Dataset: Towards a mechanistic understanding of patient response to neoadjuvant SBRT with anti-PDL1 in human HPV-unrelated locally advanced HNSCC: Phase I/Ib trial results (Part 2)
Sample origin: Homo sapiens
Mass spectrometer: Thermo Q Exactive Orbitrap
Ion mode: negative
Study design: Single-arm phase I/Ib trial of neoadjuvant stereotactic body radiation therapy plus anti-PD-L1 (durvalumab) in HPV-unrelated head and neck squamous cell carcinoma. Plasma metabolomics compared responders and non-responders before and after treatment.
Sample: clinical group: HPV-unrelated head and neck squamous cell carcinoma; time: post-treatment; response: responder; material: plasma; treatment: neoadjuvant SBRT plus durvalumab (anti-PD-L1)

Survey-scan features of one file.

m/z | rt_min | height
784.735 | 0.71 | 6.3e5
816.725 | 0.71 | 4.5e5
852.723 | 0.71 | 3.3e5
798.750 | 0.71 | 2.2e5
112.984 | 0.72 | 2.0e7
127.000 | 0.72 | 1.1e7
141.016 | 0.72 | 6.4e6
276.992 | 0.72 | 1.1e6
194.988 | 0.72 | 1.0e6
209.004 | 0.72 | 6.9e5
358.995 | 0.72 | 5.8e5
291.007 | 0.72 | 5.5e5
223.019 | 0.72 | 2.8e5
373.010 | 0.72 | 2.5e5
920.709 | 0.72 | 2.1e5
262.976 | 0.73 | 1.7e6
426.982 | 0.73 | 3.5e5
344.979 | 0.74 | 1.0e6
412.967 | 0.74 | 6.4e5
480.954 | 0.74 | 4.6e5
906.694 | 0.74 | 3.8e5
494.969 | 0.74 | 2.4e5
330.964 | 0.76 | 1.6e6
398.951 | 0.76 | 9.1e5
466.938 | 0.76 | 6.2e5
520.910 | 0.76 | 4.4e5
534.926 | 0.76 | 3.7e5
602.913 | 0.76 | 2.8e5
548.941 | 0.76 | 2.6e5
588.898 | 0.76 | 2.5e5
248.960 | 0.76 | 3.1e6
316.948 | 0.76 | 2.3e6
180.972 | 0.76 | 1.7e6
384.935 | 0.76 | 1.1e6
452.923 | 0.76 | 7.2e5
288.953 | 0.79 | 5.5e5
220.965 | 0.79 | 3.4e5
271.080 | 0.79 | 3.2e5
354.925 | 0.79 | 2.7e5
356.940 | 0.79 | 2.4e5
286.937 | 0.80 | 3.7e5
84.989 | 0.81 | 6.8e5
152.977 | 0.81 | 5.5e5
99.005 | 0.81 | 2.6e5
218.949 | 0.82 | 7.8e5
258.942 | 0.82 | 2.7e5
190.954 | 0.83 | 5.0e5
162.959 | 0.83 | 2.1e5
75.007 | 0.86 | 2.3e5
135.030 | 0.87 | 5.5e5
180.066 | 0.87 | 4.6e5
100.998 | 0.88 | 3.4e5
130.086 | 0.88 | 1.2e6
203.092 | 0.89 | 6.8e6
680.750 | 0.89 | 2.3e6
276.799 | 0.89 | 8.1e5
696.745 | 0.89 | 6.9e5
634.744 | 0.89 | 6.4e5
83.049 | 0.89 | 3.8e5
670.721 | 0.89 | 2.2e5
472.886 | 0.89 | 2.0e5
710.739 | 0.94 | 2.0e5
187.097 | 0.95 | 3.2e5
68.013 | 0.96 | 4.0e5
75.007 | 0.96 | 2.1e5
740.675 | 0.99 | 3.5e5
527.765 | 1.00 | 3.7e5
100.998 | 1.00 | 3.0e5
398.849 | 1.01 | 5.0e6
568.772 | 1.01 | 1.4e7
126.903 | 1.02 | 1.6e8
440.860 | 1.02 | 1.4e7
458.871 | 1.02 | 1.7e6
380.714 | 1.03 | 5.7e6
526.761 | 1.03 | 4.9e6
312.948 | 1.03 | 2.5e6
586.783 | 1.03 | 1.1e6
612.762 | 1.03 | 8.0e5
486.865 | 1.03 | 6.2e5
502.860 | 1.03 | 4.7e5
400.865 | 1.03 | 4.3e5
474.865 | 1.03 | 2.8e5
100.998 | 1.04 | 7.4e5
69.008 | 1.04 | 2.3e5
253.809 | 1.04 | 2.2e5
146.960 | 1.09 | 4.3e5
158.977 | 1.09 | 3.1e5
129.054 | 1.25 | 2.7e5
203.092 | 1.29 | 3.1e6
164.071 | 1.36 | 4.4e5
85.003 | 1.45 | 2.6e5
134.893 | 1.55 | 5.6e5
98.023 | 1.65 | 3.0e5
113.034 | 1.65 | 2.9e5
112.984 | 1.71 | 1.1e6
75.007 | 1.71 | 2.5e5
103.013 | 1.72 | 1.1e6
68.013 | 1.72 | 4.3e5
440.860 | 1.72 | 2.9e5
568.772 | 1.72 | 2.7e5
115.050 | 1.72 | 2.7e5
92.024 | 1.72 | 2.4e5
99.019 | 1.73 | 3.0e5
87.007 | 1.73 | 2.1e5
331.140 | 1.73 | 1.0e7
203.082 | 1.73 | 5.6e6
83.024 | 1.73 | 1.7e6
121.028 | 1.73 | 8.2e5
172.991 | 1.73 | 3.8e5
165.065 | 1.73 | 3.3e5
353.122 | 1.73 | 3.3e5
217.108 | 1.73 | 3.0e5
231.123 | 1.74 | 1.4e8
463.255 | 1.74 | 2.0e6
299.111 | 1.74 | 1.9e6
106.040 | 1.74 | 1.8e6
224.061 | 1.74 | 1.6e6
212.002 | 1.74 | 1.2e6
83.049 | 1.74 | 1.0e6
485.237 | 1.74 | 7.6e5
179.057 | 1.74 | 7.4e5
238.077 | 1.74 | 6.8e5
267.100 | 1.74 | 6.7e5
215.128 | 1.74 | 6.1e5
109.039 | 1.74 | 4.4e5
289.082 | 1.74 | 3.3e5
298.807 | 1.74 | 3.2e5
81.033 | 1.74 | 2.9e5
127.039 | 1.74 | 2.7e5
225.069 | 1.74 | 2.3e5
116.927 | 1.74 | 9.5e5
312.823 | 1.74 | 4.6e5
173.117 | 1.74 | 3.6e5
188.951 | 1.74 | 3.6e5
256.155 | 1.74 | 3.4e5
178.066 | 1.74 | 3.3e5
303.145 | 1.74 | 2.7e5
190.948 | 1.74 | 2.4e5
206.942 | 1.74 | 2.2e5
187.006 | 1.75 | 2.3e7
254.623 | 1.75 | 7.7e5
309.101 | 1.75 | 4.2e5
263.628 | 1.75 | 3.6e5
168.988 | 1.76 | 1.3e6
212.979 | 1.76 | 6.6e5
270.171 | 1.76 | 2.3e5
174.955 | 1.76 | 3.6e6
188.971 | 1.76 | 1.1e6
261.134 | 1.76 | 1.1e6
146.960 | 1.76 | 4.6e5
157.086 | 1.76 | 4.1e5
199.006 | 1.77 | 1.6e6
289.165 | 1.77 | 4.8e5
255.630 | 1.77 | 4.7e5
202.987 | 1.77 | 2.9e5
245.049 | 1.77 | 1.4e6
361.082 | 1.77 | 6.8e5
203.128 | 1.77 | 6.3e5
171.102 | 1.78 | 6.5e5
733.333 | 1.78 | 6.5e5
547.207 | 1.78 | 3.9e5
213.113 | 1.78 | 2.5e5
331.049 | 1.78 | 2.3e5
231.123 | 1.78 | 3.5e8
463.255 | 1.78 | 1.1e7
485.237 | 1.78 | 2.3e6
83.049 | 1.78 | 2.2e6
71.048 | 1.78 | 5.2e5
127.039 | 1.78 | 4.9e5
81.033 | 1.78 | 4.4e5
471.208 | 1.79 | 2.5e6
267.100 | 1.79 | 2.2e6
275.054 | 1.79 | 1.3e6
243.123 | 1.79 | 8.5e5
289.082 | 1.79 | 5.6e5
277.051 | 1.79 | 4.8e5
363.942 | 1.79 | 2.5e5
214.144 | 1.79 | 5.8e5
221.081 | 1.79 | 4.0e5
201.112 | 1.79 | 2.4e5
159.102 | 1.79 | 2.4e5
248.080 | 1.79 | 2.4e5
185.117 | 1.81 | 4.9e5
285.083 | 1.81 | 4.8e6
239.077 | 1.81 | 4.1e6
367.158 | 1.81 | 1.0e6
299.099 | 1.81 | 6.9e5
112.984 | 1.81 | 6.4e5
299.044 | 1.81 | 5.2e5
307.140 | 1.81 | 3.1e5
240.077 | 1.81 | 3.0e5
241.074 | 1.81 | 2.7e5
245.103 | 1.81 | 2.3e5
359.171 | 1.82 | 2.5e7
179.081 | 1.82 | 7.1e5
381.153 | 1.82 | 6.7e5
197.807 | 1.82 | 2.2e5
369.174 | 1.83 | 6.1e5
245.139 | 1.83 | 1.3e6
389.182 | 1.85 | 6.2e6
228.160 | 1.85 | 9.8e5
207.105 | 1.85 | 6.4e5
448.307 | 1.85 | 4.0e5
215.128 | 1.85 | 2.8e5
173.117 | 1.85 | 6.2e5
540.331 | 1.86 | 9.6e5
229.144 | 1.88 | 3.2e5
242.176 | 1.89 | 6.9e6
335.171 | 1.89 | 7.6e5
221.121 | 1.89 | 6.5e5
568.362 | 1.89 | 5.9e5
349.187 | 1.89 | 2.9e5
134.893 | 1.89 | 2.2e5
273.134 | 1.91 | 2.7e5
417.213 | 1.91 | 5.9e6
277.184 | 1.92 | 4.7e5
273.171 | 1.93 | 6.1e5
545.260 | 1.93 | 4.5e5
265.148 | 1.94 | 1.7e6
297.153 | 1.94 | 3.7e5
243.160 | 1.95 | 7.9e5
291.200 | 1.95 | 2.2e5
311.169 | 1.96 | 1.0e6
329.233 | 1.96 | 6.1e5
540.331 | 1.97 | 2.9e6
554.346 | 1.98 | 8.0e5
445.244 | 1.98 | 1.2e6
325.184 | 1.98 | 7.8e5
573.292 | 1.98 | 5.8e5
339.200 | 2.00 | 4.4e5
566.346 | 2.02 | 4.5e5
293.176 | 2.02 | 2.8e5
157.122 | 2.13 | 2.3e5
169.038 | 2.17 | 2.7e5
109.003 | 2.19 | 4.5e5
148.014 | 2.19 | 2.7e5
96.008 | 2.19 | 2.5e5
124.014 | 2.20 | 2.8e6
99.019 | 2.20 | 1.9e6
145.014 | 2.20 | 1.4e6
100.998 | 2.20 | 1.4e6
134.035 | 2.20 | 1.3e6
110.035 | 2.20 | 9.2e5
97.003 | 2.20 | 8.7e5
123.030 | 2.20 | 7.6e5
80.000 | 2.20 | 6.8e5
107.024 | 2.20 | 6.2e5
149.046 | 2.20 | 6.0e5
138.030 | 2.20 | 5.4e5
188.057 | 2.20 | 5.3e5
136.014 | 2.20 | 4.9e5
109.039 | 2.20 | 4.9e5
121.014 | 2.20 | 4.0e5
106.003 | 2.20 | 3.9e5
150.030 | 2.20 | 3.5e5
151.025 | 2.20 | 3.3e5
68.013 | 2.20 | 3.1e5
111.019 | 2.20 | 3.0e5
175.025 | 2.20 | 3.0e5
177.041 | 2.20 | 2.4e5
98.035 | 2.20 | 2.4e5
79.016 | 2.20 | 2.2e5
147.030 | 2.20 | 4.1e6
120.019 | 2.20 | 3.5e6
108.019 | 2.20 | 2.8e6
170.046 | 2.20 | 1.4e6
174.041 | 2.20 | 1.2e6
163.025 | 2.20 | 7.7e5
95.024 | 2.20 | 6.2e5
146.046 | 2.20 | 6.0e5
121.027 | 2.20 | 5.2e5
98.011 | 2.20 | 4.8e5
190.036 | 2.20 | 3.8e5
82.016 | 2.20 | 3.6e5
165.041 | 2.20 | 3.4e5
82.040 | 2.20 | 3.3e5
105.032 | 2.20 | 2.2e5
202.036 | 2.20 | 2.1e5
143.035 | 2.22 | 1.5e6
161.046 | 2.22 | 1.0e6
172.025 | 2.22 | 6.5e5
213.052 | 2.22 | 4.2e5
144.030 | 2.22 | 4.1e5
184.026 | 2.22 | 3.7e5
132.038 | 2.22 | 3.5e5
148.025 | 2.22 | 3.1e5
148.033 | 2.22 | 2.4e5
141.019 | 2.23 | 1.7e6
142.015 | 2.23 | 7.9e5
197.057 | 2.23 | 4.1e5
198.041 | 2.23 | 3.9e5
195.042 | 2.23 | 3.2e5
166.015 | 2.23 | 2.8e5
185.057 | 2.23 | 2.2e5
171.041 | 2.23 | 2.1e5
133.014 | 2.23 | 1.1e6
66.008 | 2.23 | 9.6e5
135.030 | 2.23 | 7.3e5
144.043 | 2.23 | 5.5e5
123.019 | 2.23 | 3.1e5
149.009 | 2.23 | 2.5e5
131.035 | 2.24 | 5.0e6
90.008 | 2.24 | 4.0e6
92.024 | 2.24 | 3.1e6
122.035 | 2.24 | 2.6e6
93.008 | 2.24 | 2.3e6
116.024 | 2.24 | 1.7e6
117.019 | 2.24 | 1.6e6
159.030 | 2.24 | 1.4e6
118.003 | 2.24 | 1.3e6
104.024 | 2.24 | 1.0e6
156.030 | 2.24 | 1.0e6
132.019 | 2.24 | 9.4e5
155.035 | 2.24 | 9.1e5
69.008 | 2.24 | 8.4e5
94.003 | 2.24 | 7.9e5
107.011 | 2.24 | 7.5e5
102.008 | 2.24 | 7.2e5
103.016 | 2.24 | 7.1e5
144.019 | 2.24 | 7.1e5
186.041 | 2.24 | 6.8e5
182.046 | 2.24 | 6.6e5
173.046 | 2.24 | 6.6e5
65.997 | 2.24 | 6.4e5
146.035 | 2.24 | 6.2e5
89.013 | 2.24 | 6.1e5
171.030 | 2.24 | 4.2e5
119.035 | 2.24 | 3.9e5
98.023 | 2.24 | 3.8e5
160.025 | 2.24 | 3.7e5
183.041 | 2.24 | 3.6e5
128.011 | 2.24 | 3.6e5
158.035 | 2.24 | 3.5e5
132.030 | 2.24 | 3.4e5
157.014 | 2.24 | 3.4e5
200.057 | 2.24 | 3.2e5
169.051 | 2.24 | 3.2e5
133.998 | 2.24 | 3.2e5
167.035 | 2.24 | 3.0e5
146.022 | 2.24 | 2.8e5
158.010 | 2.24 | 2.8e5
162.041 | 2.24 | 2.8e5
209.057 | 2.24 | 2.8e5
140.024 | 2.24 | 2.6e5
185.046 | 2.24 | 2.3e5
161.009 | 2.24 | 2.3e5
183.030 | 2.24 | 2.3e5
199.037 | 2.24 | 2.3e5
160.062 | 2.24 | 2.2e5
135.019 | 2.24 | 2.1e5
114.008 | 2.24 | 2.1e5
160.038 | 2.24 | 2.0e5
130.027 | 2.24 | 6.1e5
169.015 | 2.24 | 2.3e5
65.013 | 2.28 | 1.6e6
103.016 | 2.32 | 5.6e5
168.030 | 2.33 | 6.0e5
180.031 | 2.34 | 2.2e5
103.016 | 2.38 | 4.7e5
128.012 | 2.42 | 2.6e5
389.309 | 2.47 | 3.6e5
227.201 | 2.67 | 2.6e5
253.217 | 2.71 | 2.2e5
375.293 | 2.73 | 1.2e6
279.233 | 2.77 | 1.4e6
103.016 | 2.86 | 3.5e5
103.016 | 2.90 | 3.4e5
103.016 | 2.96 | 4.2e5
103.016 | 3.02 | 4.4e5
255.233 | 3.09 | 5.2e6
134.893 | 3.09 | 2.3e5
301.238 | 3.09 | 2.1e5
281.248 | 3.14 | 2.2e6
103.016 | 3.15 | 5.4e5
141.019 | 3.25 | 2.1e6
133.014 | 3.25 | 1.1e6
156.030 | 3.25 | 1.1e6
155.035 | 3.25 | 1.1e6
142.015 | 3.25 | 9.0e5
144.019 | 3.25 | 7.6e5
146.046 | 3.25 | 6.1e5
142.040 | 3.25 | 4.7e5
119.024 | 3.25 | 4.1e5
128.011 | 3.25 | 4.0e5
167.035 | 3.25 | 3.7e5
157.014 | 3.25 | 3.5e5
183.030 | 3.25 | 3.1e5
158.010 | 3.25 | 3.0e5
175.025 | 3.25 | 3.0e5
131.011 | 3.25 | 2.3e5
103.016 | 3.28 | 6.4e5
82.016 | 3.28 | 2.4e5
146.035 | 3.28 | 6.5e5
196.062 | 3.28 | 4.5e5
158.035 | 3.28 | 4.1e5
184.026 | 3.28 | 3.8e5
195.042 | 3.28 | 3.6e5
183.041 | 3.28 | 3.6e5
140.024 | 3.28 | 3.1e5
185.046 | 3.28 | 2.5e5
